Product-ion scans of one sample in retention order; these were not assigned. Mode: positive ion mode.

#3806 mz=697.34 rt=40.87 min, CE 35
373.12 34
385.28 32
425.26 27
453.32 59
457.28 30
467.22 40
469.33 111
484.27 35
499.26 26
525.27 38
553.29 46
567.34 329
568.32 33
595.36 88
596.29 34
637.45 45
651.37 999
679.34 102

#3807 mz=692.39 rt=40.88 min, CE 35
267.28 66
282.97 51
285.16 55
411.33 100
413.25 75
423.32 394
459.32 66
465.32 709
467.38 49
469.27 888
477.37 311
495.27 255
610.73 48
621.51 127
639.26 999
648.60 77
649.55 102
656.99 160

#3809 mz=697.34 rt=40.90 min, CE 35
373.21 28
385.20 29
425.26 21
453.28 47
457.20 22
467.29 47
469.24 94
484.27 23
485.32 26
553.39 38
567.35 341
568.34 23
595.32 51
596.26 23
609.35 21
637.42 33
651.34 999
679.36 80

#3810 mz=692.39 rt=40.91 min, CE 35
269.40 93
411.44 68
423.34 480
428.32 70
459.33 228
465.34 695
467.45 169
469.27 999
477.25 319
495.31 330
530.45 93
621.38 174
638.73 83
639.37 772
648.34 116
649.35 150
656.67 140
665.28 63

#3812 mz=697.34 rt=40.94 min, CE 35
373.19 21
385.31 17
425.38 18
453.24 42
457.25 16
467.21 46
469.40 69
484.25 18
485.24 25
525.31 20
553.32 29
567.36 316
595.35 44
596.28 18
637.37 28
651.38 999
679.31 72
680.39 16

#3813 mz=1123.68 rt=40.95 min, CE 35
863.49 25
898.50 16
948.62 12
994.62 74
1037.63 40
1061.77 14
1065.63 999
1066.62 27
1095.68 34
1105.69 241

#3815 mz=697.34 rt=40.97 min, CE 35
373.12 18
385.18 17
425.29 15
453.23 46
457.29 17
467.18 54
469.19 81
484.22 22
485.29 29
525.30 17
553.31 24
567.34 339
568.25 14
595.38 42
596.32 14
637.38 29
651.35 999
679.33 81

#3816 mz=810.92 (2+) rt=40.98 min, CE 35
308.24 52
666.09 241
680.04 855
680.95 70
722.67 240
727.99 55
736.36 999
737.00 771
787.89 148
788.62 157
793.47 115
801.71 65
1065.52 127
1066.52 57
1164.54 274
1165.60 130
1221.53 85
1222.67 78

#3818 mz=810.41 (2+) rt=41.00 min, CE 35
666.05 214
679.86 557
680.48 360
722.41 137
723.02 129
728.07 80
736.39 999
737.02 712
787.88 173
788.60 157
793.47 125
801.67 70
994.47 70
1065.45 124
1164.53 270
1165.58 155
1221.55 109
1222.60 67

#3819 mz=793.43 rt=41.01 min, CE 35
351.32 31
407.30 11
413.38 16
465.26 778
466.37 19
471.29 20
499.28 21
565.26 11
569.37 999
570.37 32
631.34 38
637.37 23
695.38 29
723.43 43
775.50 11

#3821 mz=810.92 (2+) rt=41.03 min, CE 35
665.81 82
666.49 70
679.80 268
680.44 254
722.62 129
727.74 45
736.61 999
737.47 82
788.10 155
793.58 88
801.63 31
994.39 38
1065.45 63
1066.51 41
1164.51 183
1165.59 92
1221.57 67
1222.63 51

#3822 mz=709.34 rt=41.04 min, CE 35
373.15 128
385.21 109
465.25 392
481.27 221
495.30 216
524.29 175
537.21 174
565.35 999
579.34 422
580.30 288
607.32 433
608.29 275
621.36 153
625.39 112
635.38 111
649.37 291
663.36 429
691.35 401

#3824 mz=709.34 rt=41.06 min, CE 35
385.33 114
465.25 365
481.25 217
495.27 161
496.23 136
524.28 165
537.27 168
565.32 999
579.33 467
580.33 275
607.33 409
608.31 243
621.32 137
625.44 112
649.36 305
663.38 432
691.34 469
692.37 115

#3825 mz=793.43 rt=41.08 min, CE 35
351.27 25
407.24 11
413.31 11
465.24 568
466.28 12
499.33 22
569.32 999
570.42 29
631.41 32
637.34 18
695.44 27
723.42 40
775.48 11

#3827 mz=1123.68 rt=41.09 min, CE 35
863.49 25
898.57 16
948.69 11
994.59 75
1037.70 43
1061.69 12
1065.63 999
1066.65 26
1095.67 34
1105.68 243

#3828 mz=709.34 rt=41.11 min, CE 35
373.20 152
429.27 133
465.28 363
481.30 260
495.29 215
524.29 216
537.30 195
551.30 132
565.34 999
579.33 485
580.29 331
607.35 487
608.32 279
621.37 177
647.35 142
649.36 343
663.37 440
691.33 504

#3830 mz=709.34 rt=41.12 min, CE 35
373.11 156
385.22 145
465.23 301
481.26 259
485.24 165
495.24 232
496.23 153
524.36 198
537.29 214
565.38 999
579.38 420
580.30 319
607.35 502
608.30 269
621.37 167
649.39 309
663.34 521
691.32 462

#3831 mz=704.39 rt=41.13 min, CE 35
438.22 189
468.51 114
479.34 126
486.45 194
504.31 207
510.66 115
541.49 266
542.51 380
560.42 207
564.84 163
585.68 132
592.66 157
610.42 152
612.37 179
613.80 102
656.50 154
686.13 999
686.75 99

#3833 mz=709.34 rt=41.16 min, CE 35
373.09 167
385.33 183
429.30 156
465.28 347
481.24 295
485.33 200
495.24 247
496.25 167
524.27 277
537.39 180
565.36 999
579.38 491
580.33 294
607.32 513
608.29 303
649.47 372
663.34 521
691.36 540

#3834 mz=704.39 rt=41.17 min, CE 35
240.27 179
257.22 167
279.16 205
356.52 309
404.48 199
460.15 164
485.71 171
486.44 181
504.48 186
523.14 170
524.40 248
541.99 745
542.61 747
650.22 217
651.17 343
660.20 280
667.90 180
686.43 999

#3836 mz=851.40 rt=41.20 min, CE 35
405.21 14
465.24 102
627.29 999
628.35 31
689.40 103

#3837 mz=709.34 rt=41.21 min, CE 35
373.16 165
385.30 194
429.26 161
465.26 336
481.24 275
485.26 219
495.26 300
524.25 250
537.31 229
565.35 999
579.37 487
580.32 306
607.31 537
608.25 279
621.38 193
649.38 363
663.35 543
691.35 610

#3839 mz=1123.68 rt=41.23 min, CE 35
863.45 27
898.65 17
948.67 13
994.58 74
1037.65 40
1061.70 14
1065.61 999
1066.69 28
1095.62 33
1105.68 242

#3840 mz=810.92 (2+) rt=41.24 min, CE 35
665.85 75
666.45 78
680.07 569
680.98 52
722.61 157
727.74 48
736.58 999
737.46 80
787.89 114
788.61 83
792.81 45
793.60 69
994.42 39
1065.55 85
1164.55 187
1165.60 94
1221.56 72
1222.64 50

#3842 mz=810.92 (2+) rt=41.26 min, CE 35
638.34 51
666.09 149
680.07 519
680.93 64
722.66 144
727.72 54
736.57 999
737.45 72
788.11 186
792.93 53
793.65 76
801.64 48
1065.46 81
1066.52 36
1164.51 189
1165.58 99
1221.57 71
1222.59 46

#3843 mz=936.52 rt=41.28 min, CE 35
434.36 124
465.32 212
543.44 231
549.41 136
550.33 148
627.41 999
628.33 208
711.35 337
712.50 128
713.36 293
774.34 100
775.58 167
850.63 106
851.59 301
877.23 143
908.59 197
917.47 112
918.49 185

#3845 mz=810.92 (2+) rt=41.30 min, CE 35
638.40 76
665.88 130
666.48 91
679.87 541
680.51 388
722.39 136
723.11 134
727.75 87
736.38 999
737.01 696
788.12 280
793.21 154
994.47 55
1065.49 115
1164.54 268
1165.57 147
1221.57 102
1222.57 66

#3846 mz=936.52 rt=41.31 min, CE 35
461.44 81
465.28 91
543.47 138
549.35 67
550.19 81
551.37 60
627.32 999
628.25 102
643.26 54
711.48 184
713.48 340
774.35 60
775.53 211
867.54 88
877.49 78
892.58 61
908.41 123
918.44 145

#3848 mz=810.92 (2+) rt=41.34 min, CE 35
638.42 62
665.83 79
666.55 71
679.86 341
680.50 252
722.39 81
722.99 65
728.13 44
736.57 999
737.45 72
788.13 187
793.54 83
994.47 48
1065.46 90
1164.55 170
1165.56 95
1221.57 80
1222.59 55

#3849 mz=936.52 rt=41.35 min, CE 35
465.24 112
549.31 72
550.37 118
551.36 93
627.34 999
628.33 156
629.26 115
643.37 70
645.19 63
711.44 214
713.30 812
773.60 45
775.50 233
851.41 59
855.09 48
877.59 64
908.61 101
918.39 135

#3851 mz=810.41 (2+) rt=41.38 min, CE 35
638.48 56
666.07 153
680.06 535
681.05 40
722.46 99
723.07 66
728.03 33
736.65 999
788.10 167
792.79 46
793.63 88
994.43 42
1065.52 77
1066.51 31
1164.54 170
1165.52 87
1221.56 69
1222.59 39

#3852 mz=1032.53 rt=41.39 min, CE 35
721.53 72
722.39 136
723.41 367
777.08 30
794.93 35
834.41 48
850.99 44
851.65 28
852.35 197
868.33 92
869.28 200
870.41 999
885.27 85
903.41 30
957.47 28
974.29 44
1013.70 52
1014.32 293

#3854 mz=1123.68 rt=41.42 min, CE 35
863.46 27
898.55 18
948.63 12
994.62 73
1037.61 40
1061.76 14
1065.66 999
1066.62 34
1095.63 33
1105.63 241

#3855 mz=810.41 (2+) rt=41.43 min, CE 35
638.37 103
666.07 227
680.07 854
681.01 66
722.65 228
727.73 98
736.36 999
737.00 672
787.81 163
788.48 159
793.61 138
801.64 65
994.46 69
1065.49 153
1164.53 294
1165.56 157
1221.57 117
1222.59 69

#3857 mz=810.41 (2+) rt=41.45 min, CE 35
638.33 56
666.03 149
679.82 313
680.47 287
722.41 89
723.21 61
727.67 47
736.60 999
737.46 96
788.07 171
792.78 50
793.58 99
994.53 49
1065.49 76
1164.57 170
1165.55 90
1221.63 87
1222.60 52

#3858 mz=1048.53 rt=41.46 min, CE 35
334.23 22
335.32 33
362.15 73
703.38 31
721.46 104
739.39 186
757.29 124
793.53 33
811.47 26
868.31 181
886.30 999
901.38 30
919.34 101
964.29 15
973.41 43
994.36 20
1012.42 24
1030.28 166

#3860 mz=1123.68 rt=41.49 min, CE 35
863.51 22
898.59 18
948.60 13
994.56 78
1037.68 39
1061.72 15
1065.63 999
1066.69 34
1095.68 34
1105.69 246

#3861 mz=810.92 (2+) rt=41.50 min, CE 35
665.89 85
666.50 63
679.79 306
680.45 279
722.43 93
723.12 58
727.69 44
736.60 999
737.44 63
788.12 176
792.66 70
793.64 93
801.64 41
994.53 41
1065.49 84
1164.50 162
1165.54 90
1221.54 68

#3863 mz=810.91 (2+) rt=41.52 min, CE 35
566.39 38
665.92 99
666.64 51
679.87 316
680.51 235
722.62 160
727.72 46
736.58 999
737.41 113
788.13 180
792.65 67
793.58 114
994.42 42
1065.48 67
1164.54 183
1165.53 105
1221.61 75
1222.58 42

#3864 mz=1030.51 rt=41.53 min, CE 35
335.36 11
618.29 21
703.38 56
721.35 540
739.27 31
769.20 13
775.39 14
793.41 43
814.53 24
832.46 26
850.32 169
868.34 999
883.25 60
901.22 12
946.32 11
955.34 18
1012.39 55

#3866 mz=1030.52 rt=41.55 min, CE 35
335.33 12
618.22 15
703.39 69
721.36 547
739.21 29
769.32 14
775.37 15
793.43 51
814.46 22
832.48 28
850.44 198
868.31 999
883.35 68
901.33 13
946.49 12
955.54 21
1012.40 50

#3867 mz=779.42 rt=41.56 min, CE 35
333.28 30
439.23 43
453.32 79
469.25 860
485.35 12
535.36 17
551.29 999
552.36 14
617.36 35
667.43 41
681.37 131
697.47 14

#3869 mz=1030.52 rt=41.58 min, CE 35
335.33 16
443.29 10
618.40 20
703.38 72
721.37 570
739.28 29
769.35 12
775.33 16
793.55 34
814.40 23
832.37 41
850.33 199
868.39 999
883.36 70
901.29 13
955.43 16
994.26 11
1012.46 47

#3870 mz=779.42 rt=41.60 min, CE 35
333.25 19
439.32 31
453.36 66
469.20 999
470.19 18
485.33 12
535.35 13
551.30 872
552.13 19
599.50 11
617.41 36
667.46 55
681.38 99
697.40 11

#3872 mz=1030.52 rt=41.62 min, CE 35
335.32 13
443.33 12
618.35 19
703.29 63
721.36 571
739.23 34
769.32 11
775.34 16
793.51 41
814.50 24
832.39 36
850.35 192
868.33 999
883.35 75
955.50 23
1012.29 43

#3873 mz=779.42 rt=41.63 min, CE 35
307.24 11
333.35 21
439.30 30
453.24 80
469.28 999
470.39 12
485.33 15
535.44 17
551.34 750
552.46 11
617.42 33
667.42 54
681.35 110
697.49 19

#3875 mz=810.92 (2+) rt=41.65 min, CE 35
551.29 43
666.02 140
680.05 531
681.04 50
722.63 136
727.76 47
736.61 999
737.43 73
788.13 199
793.23 100
801.59 37
994.45 48
1065.48 74
1066.46 46
1164.54 173
1165.57 84
1221.55 63
1222.55 41

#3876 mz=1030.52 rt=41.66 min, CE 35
335.37 14
618.41 20
703.38 82
721.36 576
739.36 28
775.51 16
793.43 45
814.38 18
832.44 31
850.33 179
868.31 999
883.36 70
946.41 11
955.54 17
1012.32 56

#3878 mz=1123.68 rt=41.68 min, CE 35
863.65 22
898.55 16
948.60 14
994.57 72
1037.64 38
1061.74 17
1065.64 999
1066.61 31
1095.62 35
1105.66 256

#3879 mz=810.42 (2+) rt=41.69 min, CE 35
501.27 105
551.31 132
666.07 217
680.09 796
681.02 81
722.60 224
727.79 80
736.36 999
737.01 728
787.90 127
788.58 138
793.61 169
1065.49 105
1066.51 66
1164.55 259
1165.58 173
1221.58 106
1222.63 68

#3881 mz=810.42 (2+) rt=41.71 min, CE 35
501.27 75
551.30 91
665.85 85
666.48 68
680.07 518
722.65 144
728.06 48
736.57 999
737.46 69
787.92 103
788.55 107
792.66 45
793.56 73
1065.53 83
1164.49 161
1165.59 94
1221.55 77
1222.59 47

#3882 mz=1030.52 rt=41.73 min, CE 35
335.34 13
443.22 11
618.34 27
646.34 17
703.36 106
721.34 556
739.40 30
775.42 12
793.45 34
814.38 20
832.45 31
850.34 173
868.34 999
883.27 58
901.34 11
946.50 10
955.44 22
1012.33 50

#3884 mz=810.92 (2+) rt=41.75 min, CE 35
501.26 111
551.31 95
666.08 159
679.84 347
680.53 242
722.67 147
728.09 45
736.60 999
737.48 67
788.10 175
793.57 90
994.44 40
1065.52 82
1066.52 41
1164.51 171
1165.57 109
1221.55 78
1222.66 44

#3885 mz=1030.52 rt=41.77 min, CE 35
335.29 13
443.35 16
618.40 22
703.38 100
721.34 525
739.35 23
769.30 11
775.40 20
793.39 39
814.49 14
832.37 34
850.35 187
868.34 999
883.26 48
901.37 13
955.47 20
994.27 13
1012.32 42

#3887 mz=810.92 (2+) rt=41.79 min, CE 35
501.29 108
551.31 88
666.15 137
680.06 516
722.63 129
727.68 47
736.60 999
737.51 52
788.15 191
792.78 36
793.57 86
994.52 41
1065.52 84
1066.51 37
1164.56 173
1165.56 93
1221.61 76
1222.62 40

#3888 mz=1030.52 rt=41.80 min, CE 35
425.42 12
443.19 12
618.32 25
703.42 79
721.45 565
739.34 25
775.35 19
787.34 11
793.41 32
814.46 22
832.38 31
850.33 165
868.33 999
883.36 55
901.23 13
946.40 12
955.43 19
1012.30 51

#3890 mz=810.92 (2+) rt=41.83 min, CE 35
501.35 90
551.37 59
666.09 122
680.06 500
680.92 62
722.63 141
727.78 60
736.59 999
737.47 83
788.10 177
793.63 95
801.69 42
1065.52 80
1066.55 40
1164.55 165
1165.57 96
1221.56 72
1222.66 38

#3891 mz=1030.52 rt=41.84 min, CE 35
335.23 14
443.20 17
618.28 21
703.44 81
721.36 516
739.25 27
769.29 11
775.37 18
787.26 11
793.49 40
814.51 18
832.41 26
850.34 164
868.32 999
883.28 56
946.26 16
955.47 23
1012.33 38

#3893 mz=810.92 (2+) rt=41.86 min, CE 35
501.26 78
551.29 50
666.11 141
680.10 582
680.94 54
722.36 63
723.05 95
736.60 999
737.47 81
787.90 101
788.54 95
793.60 79
994.51 42
1065.46 85
1066.49 42
1164.58 164
1165.58 88
1221.56 82

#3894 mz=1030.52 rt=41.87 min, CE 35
335.42 10
618.41 19
646.30 11
703.32 73
721.40 572
739.29 31
769.41 11
775.48 15
793.52 44
814.46 17
832.40 29
850.32 175
868.32 999
883.34 57
901.30 16
946.42 11
955.44 20
1012.47 35

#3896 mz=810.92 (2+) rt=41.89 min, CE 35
501.39 106
551.33 91
666.07 215
680.04 835
680.98 76
722.67 222
728.05 67
736.38 999
737.00 724
787.85 171
788.57 164
793.30 142
994.49 76
1065.51 122
1066.51 69
1164.54 290
1165.62 144
1221.54 118

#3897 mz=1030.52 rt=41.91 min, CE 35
443.24 11
618.41 23
703.36 75
721.37 537
739.28 36
769.43 13
775.52 14
793.44 45
814.45 13
832.49 25
850.38 172
868.31 999
883.27 56
901.40 12
955.39 19
1012.26 38

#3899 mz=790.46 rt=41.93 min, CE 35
267.27 225
349.34 175
421.33 313
439.33 620
453.28 205
465.28 999
477.44 167
481.21 213
541.43 359
559.43 515
565.35 339
567.35 508
575.26 441
583.30 217
628.24 175
703.46 213
772.55 222
773.55 164

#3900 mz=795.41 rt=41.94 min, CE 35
385.21 62
469.28 117
485.34 59
541.27 266
551.31 73
567.27 61
569.36 54
583.40 47
611.41 75
612.36 54
623.36 69
625.35 141
641.43 130
667.34 256
679.35 50
693.40 108
709.37 999
777.42 339

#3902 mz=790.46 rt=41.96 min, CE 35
267.24 202
285.28 262
421.27 572
439.25 999
447.38 253
453.31 239
465.27 679
541.43 658
557.29 258
559.35 611
565.32 350
567.44 523
575.44 259
577.45 226
628.41 205
703.39 234
737.27 277
772.30 266

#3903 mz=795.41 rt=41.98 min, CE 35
385.24 62
469.27 120
485.31 56
541.25 213
551.33 61
567.30 56
569.35 44
583.38 49
611.37 57
612.30 61
623.47 45
625.41 107
641.43 138
667.34 304
693.44 87
709.37 999
777.40 286
778.48 42

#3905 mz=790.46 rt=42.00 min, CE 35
267.27 303
285.15 268
403.26 215
421.30 455
439.34 940
465.31 999
477.34 197
541.31 520
557.32 201
558.86 214
559.50 419
565.34 400
567.41 352
575.44 311
583.28 227
693.46 180
703.49 205
772.50 209

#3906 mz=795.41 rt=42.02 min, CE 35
385.23 46
469.26 153
485.24 53
541.28 162
551.37 50
567.33 50
569.34 43
583.35 45
611.33 52
612.32 66
623.31 47
625.43 90
641.31 117
667.34 351
693.40 98
709.36 999
749.40 45
777.41 298

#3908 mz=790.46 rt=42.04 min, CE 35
285.28 337
421.32 348
439.35 999
447.37 254
453.35 340
465.30 992
481.39 253
541.44 650
557.28 180
559.47 530
565.42 388
567.39 456
575.48 378
583.38 197
628.49 201
703.41 196
737.37 204
772.39 219

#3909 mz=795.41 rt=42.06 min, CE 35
385.33 69
469.26 151
485.27 53
541.27 174
551.30 52
569.27 52
611.44 61
612.37 64
623.30 46
625.36 99
637.43 50
641.33 122
667.34 411
693.43 84
709.35 999
735.36 40
749.45 51
777.40 353

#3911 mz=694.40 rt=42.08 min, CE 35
291.42 16
338.22 17
453.26 653
454.36 999
465.25 66
466.31 22
467.28 31
468.22 27
469.19 49
470.20 38
471.22 42
481.28 560
482.24 959
532.50 47
533.38 32
626.33 78
650.34 62
676.51 36

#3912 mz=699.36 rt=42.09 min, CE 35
347.21 20
365.15 51
421.17 26
537.35 999
538.34 72

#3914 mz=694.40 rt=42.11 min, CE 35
453.26 474
454.25 898
455.12 17
465.26 77
466.38 59
467.21 19
469.22 61
470.35 33
471.29 24
481.28 521
482.27 999
483.21 20
514.39 24
532.49 36
533.43 33
626.33 85
650.39 35
676.46 25

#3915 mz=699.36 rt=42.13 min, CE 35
347.23 16
365.13 51
421.30 29
537.36 999
538.39 77

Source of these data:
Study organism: Eucommia ulmoides
Instrument: LTQ-FT (Thermo Fisher Scientific)
This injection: organism: Eucommia ulmoides; isolate: KDRI2022_SE33_EU0001; tissue: leaf
Title: Eucommia ulmoides leaf metabolite analysis
